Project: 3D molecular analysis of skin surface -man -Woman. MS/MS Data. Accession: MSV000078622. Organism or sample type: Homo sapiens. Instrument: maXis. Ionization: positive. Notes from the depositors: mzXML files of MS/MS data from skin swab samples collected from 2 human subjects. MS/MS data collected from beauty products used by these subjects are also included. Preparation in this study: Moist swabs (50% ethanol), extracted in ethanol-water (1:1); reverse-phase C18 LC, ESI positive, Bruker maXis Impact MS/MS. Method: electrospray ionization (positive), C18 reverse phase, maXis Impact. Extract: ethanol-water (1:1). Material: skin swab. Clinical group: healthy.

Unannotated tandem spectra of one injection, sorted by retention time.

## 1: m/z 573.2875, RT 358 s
ms2 = [(127.0751, 14), (155.0718, 21), (157.1023, 13), (173.0783, 26), (201.1108, 17), (202.1198, 13), (343.1274, 16), (373.1766, 21), (374.1758, 16), (374.2073, 14), (392.1823, 13), (415.2348, 13), (437.2375, 13), (501.2411, 14), (512.3775, 14), (570.2888, 16), (571.3444, 16), (573.2880, 100)]

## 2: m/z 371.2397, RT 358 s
ms2 = [(101.0603, 92), (113.0599, 63), (125.0906, 100), (125.8352, 37), (149.1380, 62), (155.1029, 67), (170.1011, 53), (179.1054, 58), (201.1419, 52), (227.1603, 68), (253.2128, 68), (256.1700, 28), (261.1151, 98), (288.1138, 95), (327.8570, 68), (369.2869, 75)]

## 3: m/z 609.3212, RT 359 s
ms2 = [(90.1093, 28), (93.0654, 23), (125.0972, 20), (143.0113, 21), (155.0682, 19), (261.1347, 19), (275.1481, 21), (337.1023, 23), (343.1348, 23), (367.3044, 21), (429.2997, 22), (512.3414, 21), (535.7825, 19), (570.4694, 22), (595.3454, 20), (607.3328, 19), (607.4355, 26), (609.3240, 100)]

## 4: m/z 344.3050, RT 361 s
ms2 = [(105.0369, 73), (105.0995, 58), (163.0751, 95), (163.1439, 66), (193.0886, 77), (231.9275, 54), (245.2318, 57), (255.2340, 74), (259.1697, 57), (281.2460, 66), (282.2767, 100), (283.2818, 53), (288.1371, 58), (301.1980, 68), (303.2256, 54), (318.7310, 73), (329.2925, 66), (341.3118, 57)]

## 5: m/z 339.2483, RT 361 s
ms2 = [(91.0583, 11), (97.9885, 11), (124.8301, 12), (160.0042, 11), (174.9266, 9), (221.1586, 12), (279.1870, 10), (279.2302, 10), (299.1629, 12), (301.8373, 9), (317.1711, 9), (317.3326, 10), (320.2216, 8), (329.8959, 9), (330.2467, 9), (337.1043, 100), (337.2321, 21), (339.2464, 27)]

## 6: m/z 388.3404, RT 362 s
ms2 = [(120.1056, 6), (123.1179, 6), (127.8456, 6), (143.0753, 6), (269.2485, 40), (270.2502, 9), (280.9955, 6), (281.2501, 6), (293.1042, 6), (301.9823, 6), (303.6760, 6), (306.8858, 6), (310.1545, 8), (313.1271, 5), (316.2907, 6), (329.2777, 6), (386.3317, 11), (388.3396, 100)]

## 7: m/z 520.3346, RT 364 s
ms2 = [(98.9780, 23), (104.1019, 25), (105.0647, 20), (184.0451, 22), (184.0776, 22), (193.0331, 21), (193.0746, 20), (238.1243, 30), (247.1271, 24), (257.1898, 21), (307.1962, 21), (315.2367, 28), (319.1857, 23), (365.2238, 22), (411.8703, 21), (499.1141, 21), (518.3859, 23), (520.3328, 100)]

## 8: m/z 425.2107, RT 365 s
ms2 = [(159.1203, 35), (227.1267, 19), (235.1299, 20), (267.1930, 26), (272.7820, 22), (311.1874, 29), (312.3139, 24), (327.2264, 27), (342.6880, 32), (356.1931, 25), (363.2143, 30), (373.2783, 22), (386.1816, 20), (391.2555, 27), (423.1801, 24), (423.2252, 24), (423.2537, 40), (425.2097, 100)]

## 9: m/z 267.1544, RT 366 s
ms2 = [(99.0790, 10), (127.0860, 10), (134.9426, 9), (160.0267, 12), (192.0030, 3), (251.1919, 11), (265.1376, 22), (267.1562, 100)]

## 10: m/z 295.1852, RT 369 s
ms2 = [(94.1244, 5), (114.1310, 9), (117.0562, 25), (135.0786, 33), (137.1365, 45), (185.0999, 22), (260.7486, 30), (271.0134, 17), (277.1753, 25), (277.2117, 29), (293.2169, 11), (295.1864, 100)]

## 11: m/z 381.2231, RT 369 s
ms2 = [(128.0303, 18), (141.0849, 29), (192.9255, 23), (231.1401, 20), (289.2361, 18), (300.1039, 17), (313.2224, 18), (337.1803, 23), (341.1206, 28), (341.9372, 21), (350.1901, 36), (353.8947, 28), (358.1534, 23), (362.3050, 21), (363.2489, 20), (379.2007, 20), (379.2471, 42), (381.2214, 100)]

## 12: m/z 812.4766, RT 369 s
ms2 = [(126.9359, 66), (171.1174, 84), (206.9786, 74), (245.1320, 76), (388.3427, 100), (393.8627, 69), (411.2489, 74), (439.2453, 66), (440.1760, 71), (546.1653, 66), (565.2230, 68), (658.3575, 73), (659.8854, 74), (679.3224, 77), (685.8484, 68), (808.9630, 84), (809.4803, 95), (810.0186, 89)]

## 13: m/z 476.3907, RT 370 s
ms2 = [(118.0858, 15), (159.0466, 18), (167.0491, 13), (170.0881, 15), (185.0920, 16), (187.9571, 15), (222.9679, 13), (231.1978, 13), (246.9618, 16), (283.2592, 45), (284.2616, 15), (296.2755, 14), (387.1534, 24), (392.1556, 18), (402.2538, 13), (429.1884, 14), (442.3130, 14), (476.3943, 100)]

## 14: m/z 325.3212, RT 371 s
ms2 = [(120.0927, 17), (125.1030, 21), (141.1025, 20), (147.1249, 18), (172.0927, 16), (179.1454, 15), (207.1312, 18), (214.1004, 21), (217.1986, 25), (239.2134, 15), (281.3012, 35), (283.1756, 20), (284.3021, 14), (285.2795, 15), (287.2023, 15), (289.2060, 16), (296.2892, 14), (325.3192, 100)]

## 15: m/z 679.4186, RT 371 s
ms2 = [(102.1396, 54), (115.0623, 48), (122.9251, 48), (228.1363, 52), (241.1443, 54), (251.0385, 45), (265.1803, 50), (337.1023, 45), (337.1089, 45), (366.1351, 70), (371.1597, 57), (443.6535, 60), (619.8600, 46), (659.4339, 49), (677.3768, 51), (677.4192, 64), (677.8901, 65), (679.4163, 100)]

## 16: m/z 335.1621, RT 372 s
ms2 = [(99.8891, 56), (144.9002, 47), (195.1324, 53), (217.1251, 57), (238.9055, 33), (267.1544, 49), (269.2112, 72), (303.3055, 49), (311.2988, 67), (313.1275, 51), (315.1772, 65), (316.1815, 62), (333.2032, 100), (333.2558, 71), (333.3466, 60)]

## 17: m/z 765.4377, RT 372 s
ms2 = [(227.2068, 27), (245.7714, 26), (255.1896, 24), (275.7821, 28), (376.0914, 29), (433.2841, 31), (438.2200, 26), (449.2000, 25), (455.0446, 27), (546.2819, 24), (571.0348, 25), (583.8669, 24), (607.3664, 24), (678.8093, 26), (700.3212, 26), (702.4138, 26), (760.4734, 37), (765.4489, 100)]

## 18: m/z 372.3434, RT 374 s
ms2 = [(130.0993, 26), (136.8687, 33), (215.8453, 27), (227.1241, 31), (253.2103, 44), (254.2175, 26), (270.2741, 27), (271.2822, 27), (282.2733, 28), (319.2964, 27), (326.3016, 50), (331.0502, 28), (336.3301, 100), (337.3083, 27), (337.3339, 25), (353.1949, 27), (354.3356, 25), (370.3243, 48)]

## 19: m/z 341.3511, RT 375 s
ms2 = [(96.8669, 17), (98.9367, 11), (163.0765, 15), (164.0810, 11), (181.1195, 12), (277.2287, 10), (279.2073, 10), (296.2002, 13), (296.2972, 21), (296.3578, 14), (302.1490, 14), (307.2702, 9), (322.3126, 13), (323.2710, 12), (326.9495, 9), (327.0682, 15), (339.2195, 13), (341.3511, 100)]

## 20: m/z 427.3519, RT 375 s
ms2 = [(137.1367, 16), (159.1772, 17), (183.0936, 19), (183.9079, 20), (307.2545, 39), (308.2927, 88), (309.3015, 33), (351.1162, 19), (354.1835, 23), (357.1439, 33), (367.1355, 18), (390.2179, 23), (410.1362, 17), (412.1743, 17), (425.1571, 23), (425.2556, 23), (425.2953, 27), (427.3546, 100)]

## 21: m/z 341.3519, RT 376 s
ms2 = [(92.0563, 17), (127.0056, 13), (149.1356, 20), (160.9197, 16), (163.0756, 42), (189.8008, 15), (239.0842, 17), (261.0030, 13), (261.2442, 21), (269.1951, 15), (296.3004, 55), (297.3009, 15), (303.2226, 17), (320.6711, 18), (321.2452, 16), (339.2526, 25), (339.3296, 18), (341.3535, 100)]

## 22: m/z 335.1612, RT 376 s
ms2 = [(108.8814, 37), (125.0951, 39), (137.1437, 51), (179.8761, 57), (253.2108, 100), (254.2115, 36), (269.1069, 59), (276.1263, 27), (277.0068, 40), (277.1128, 24), (279.1841, 43), (333.1999, 16), (333.3215, 37)]

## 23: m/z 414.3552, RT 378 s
ms2 = [(98.1069, 7), (180.7955, 6), (203.0997, 6), (220.7742, 6), (241.0948, 6), (281.2430, 7), (295.2631, 23), (296.2561, 6), (296.2926, 6), (297.3076, 6), (303.1600, 8), (313.1840, 6), (348.6948, 8), (365.2094, 6), (371.1786, 6), (382.4368, 6), (397.2873, 6), (414.3578, 100)]

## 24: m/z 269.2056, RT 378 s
ms2 = [(102.1034, 51), (103.0711, 45), (119.0871, 52), (133.0766, 47), (135.0539, 70), (141.9801, 60), (153.1262, 54), (156.2054, 40), (162.1287, 29), (163.0729, 39), (169.0850, 35), (194.1274, 69), (195.1715, 33), (227.7546, 49), (236.2091, 48), (253.0766, 67), (253.2792, 37), (267.1605, 100)]

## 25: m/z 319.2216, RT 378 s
ms2 = [(151.1524, 10), (160.0950, 9), (201.8539, 10), (221.1588, 18), (249.2158, 10), (255.7273, 11), (273.1805, 10), (275.1909, 10), (277.1027, 14), (277.2087, 11), (279.1640, 11), (290.1308, 13), (301.2195, 14), (313.1453, 11), (317.2062, 10), (317.2442, 12), (317.2797, 10), (319.2224, 100)]

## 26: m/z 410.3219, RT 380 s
ms2 = [(111.0416, 27), (145.1017, 21), (163.0781, 24), (245.0328, 20), (283.1390, 27), (295.2660, 27), (297.9122, 20), (309.2132, 26), (340.1515, 20), (371.1518, 22), (373.1141, 26), (375.2972, 21), (386.1633, 32), (387.2083, 25), (391.2765, 21), (393.4054, 21), (395.1918, 25), (410.3256, 100)]

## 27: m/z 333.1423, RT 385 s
ms2 = [(97.0627, 21), (119.0848, 25), (149.0708, 39), (153.1407, 23), (195.8084, 16), (258.2828, 14), (291.1890, 16), (301.2358, 19), (306.1750, 13), (312.3282, 13), (327.3953, 17), (331.2233, 19), (331.3542, 14), (331.4086, 13), (333.1463, 100)]

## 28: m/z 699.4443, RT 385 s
ms2 = [(195.0989, 34), (221.0874, 24), (303.9814, 27), (353.2134, 25), (357.1623, 30), (372.1642, 28), (375.2500, 28), (427.1120, 27), (485.2979, 30), (511.2059, 25), (527.2513, 28), (535.3441, 26), (619.3289, 30), (667.4841, 26), (679.4362, 30), (696.4280, 33), (697.4240, 100), (699.4453, 61)]

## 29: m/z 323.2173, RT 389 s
ms2 = [(104.0494, 20), (139.0100, 16), (150.1313, 6), (151.1109, 17), (161.8122, 12), (201.1674, 13), (219.9647, 20), (243.0582, 8), (244.0678, 12), (245.1199, 22), (249.2128, 19), (250.8367, 10), (277.0696, 12), (300.9773, 10), (304.2215, 21), (321.2506, 18), (323.2198, 100)]

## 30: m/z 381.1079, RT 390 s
ms2 = [(95.9991, 5), (158.0742, 19), (164.0759, 35), (227.1304, 28), (235.1306, 37), (249.1814, 34), (298.2350, 30), (333.6850, 66), (339.2122, 24), (356.9383, 16), (379.1542, 30), (379.2364, 29), (381.1069, 100)]
